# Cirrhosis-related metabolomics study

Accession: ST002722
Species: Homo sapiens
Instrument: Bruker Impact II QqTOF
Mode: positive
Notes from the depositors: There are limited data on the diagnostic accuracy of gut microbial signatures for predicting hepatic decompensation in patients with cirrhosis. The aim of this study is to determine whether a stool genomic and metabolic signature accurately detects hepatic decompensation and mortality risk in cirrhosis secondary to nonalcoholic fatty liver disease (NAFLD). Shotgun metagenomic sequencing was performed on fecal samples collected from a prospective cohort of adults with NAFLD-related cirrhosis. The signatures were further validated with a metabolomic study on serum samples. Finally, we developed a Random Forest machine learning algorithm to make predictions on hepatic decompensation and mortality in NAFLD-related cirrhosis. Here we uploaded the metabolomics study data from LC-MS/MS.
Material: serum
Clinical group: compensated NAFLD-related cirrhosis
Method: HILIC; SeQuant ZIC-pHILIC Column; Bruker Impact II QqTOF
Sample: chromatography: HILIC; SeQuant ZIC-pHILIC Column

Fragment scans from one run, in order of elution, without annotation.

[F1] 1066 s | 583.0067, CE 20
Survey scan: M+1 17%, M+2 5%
104.9961,20
172.9847,3
187.0005,27
188.0044,2
254.9886,32
255.9909,2
269.0039,100
270.0081,8
336.9936,2
351.0061,5
418.9965,31
419.9975,4
433.0121,32
434.0134,4
500.9997,27
502.0001,4
515.0152,13
516.0201,3
583.0047,5

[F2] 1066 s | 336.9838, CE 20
90.9801,13
104.9962,100
105.9996,3
172.9842,9
187.0006,32
188.0045,2
254.9879,13
269.0041,8

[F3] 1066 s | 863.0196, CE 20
269.0032,70
433.0109,60
501.0023,29
515.0151,100
516.0207,18
597.0201,28
679.0187,39

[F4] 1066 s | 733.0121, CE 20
269.0047,100
433.0111,47
515.0165,63
583.0032,16
597.0208,20

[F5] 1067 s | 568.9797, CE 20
187.0006,35
254.9895,100
269.0054,100
419.0000,44

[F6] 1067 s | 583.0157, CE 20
104.9960,19
172.9846,4
187.0012,33
254.9884,31
255.9927,2
269.0044,100
270.0091,5
336.9914,3
351.0079,5
418.9967,31
420.0000,4
433.0128,28
434.0179,4
501.0009,32
502.0039,3
515.0176,10

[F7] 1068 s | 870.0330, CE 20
269.0061,46
433.0132,65
501.0007,27
515.0150,100
516.0197,19
597.0184,27
679.0215,29
761.0322,16
843.0276,16

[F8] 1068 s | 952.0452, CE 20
269.0024,54
433.0128,47
500.9977,36
515.0157,100
597.0132,34
679.0250,37

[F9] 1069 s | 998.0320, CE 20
269.0036,30
433.0124,41
515.0164,100
597.0214,36
679.0241,32
761.0267,30
843.0327,30

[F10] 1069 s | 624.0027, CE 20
104.9957,15
187.0009,30
254.9893,30
269.0054,100
418.9974,19
433.0120,39
500.9978,21
515.0175,23

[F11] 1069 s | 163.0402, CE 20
104.9961,100

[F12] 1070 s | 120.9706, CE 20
81.0344,100

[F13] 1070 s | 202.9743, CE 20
104.9960,100

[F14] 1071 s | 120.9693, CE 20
81.0345,100

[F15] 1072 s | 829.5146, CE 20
269.0047,45
351.0090,22
418.9975,32
433.0119,79
434.0180,8
501.0001,65
502.0038,11
515.0159,100
516.0218,16
583.0069,13
597.0217,16
665.0048,33
679.0215,19
747.0110,11

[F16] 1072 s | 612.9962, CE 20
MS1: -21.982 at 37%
202.9755,36
269.0046,77
284.9788,100
433.0096,31
448.9846,65
530.9857,42

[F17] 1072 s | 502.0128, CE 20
90.9794,7
104.9962,66
172.9846,10
187.0004,86
188.0032,5
254.9887,45
255.9926,4
269.0042,100
270.0077,9
336.9921,6
351.0072,11
418.9963,35
420.0019,4
433.0116,19
434.0109,3

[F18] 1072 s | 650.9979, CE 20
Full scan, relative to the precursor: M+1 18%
254.9887,40
269.0037,100
433.0124,34
486.9879,32
501.0009,33
515.0143,37

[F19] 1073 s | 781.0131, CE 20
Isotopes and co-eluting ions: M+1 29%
269.0051,94
351.0099,27
418.9939,28
433.0150,100
501.0003,50
515.0174,92

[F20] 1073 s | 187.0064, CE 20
104.9961,100
105.9994,3

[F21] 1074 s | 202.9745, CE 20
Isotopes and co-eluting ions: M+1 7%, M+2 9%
104.9966,100
120.9704,40

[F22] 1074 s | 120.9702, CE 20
81.0351,100

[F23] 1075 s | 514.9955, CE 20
104.9959,46
187.0004,68
188.0040,3
269.0043,100
270.0079,6
271.0082,1
351.0076,11
352.0107,1
433.0120,36
434.0146,5
435.0189,1

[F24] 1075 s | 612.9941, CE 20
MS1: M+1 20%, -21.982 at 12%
104.9960,9
120.9705,17
187.0010,9
202.9745,19
269.0054,41
284.9794,100
286.9772,10
433.0163,11
448.9854,67
449.9923,9
515.0172,16
530.9919,28

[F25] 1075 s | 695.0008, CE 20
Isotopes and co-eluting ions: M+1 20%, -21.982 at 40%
269.0057,58
284.9779,100
366.9805,30
433.0124,39
448.9866,43
515.0146,30
530.9887,85
531.9911,15
612.9918,15
694.9991,25

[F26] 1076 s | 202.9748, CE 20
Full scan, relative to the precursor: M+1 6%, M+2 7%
104.9962,100
120.9700,63

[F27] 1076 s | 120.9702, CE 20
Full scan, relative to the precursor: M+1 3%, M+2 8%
81.0340,100

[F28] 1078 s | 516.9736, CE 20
104.9962,48
105.9996,1
120.9706,2
187.0010,67
188.0053,4
202.9753,2
269.0048,100
270.0082,6
270.9627,1
271.0097,2
284.9792,2
351.0083,12
352.0135,1
433.0133,38
434.0164,5
435.0150,1
515.0186,8

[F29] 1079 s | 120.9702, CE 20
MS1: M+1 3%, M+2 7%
81.0345,100

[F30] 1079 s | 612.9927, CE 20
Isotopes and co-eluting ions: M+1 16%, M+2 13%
120.9705,20
136.9437,4
187.0014,8
202.9746,26
269.0046,39
284.9783,100
285.9818,6
286.9762,7
366.9827,7
433.0145,13
448.9861,59
449.9933,8
450.9863,5
515.0156,10
530.9899,35
531.9952,5
532.9924,5
612.9952,6
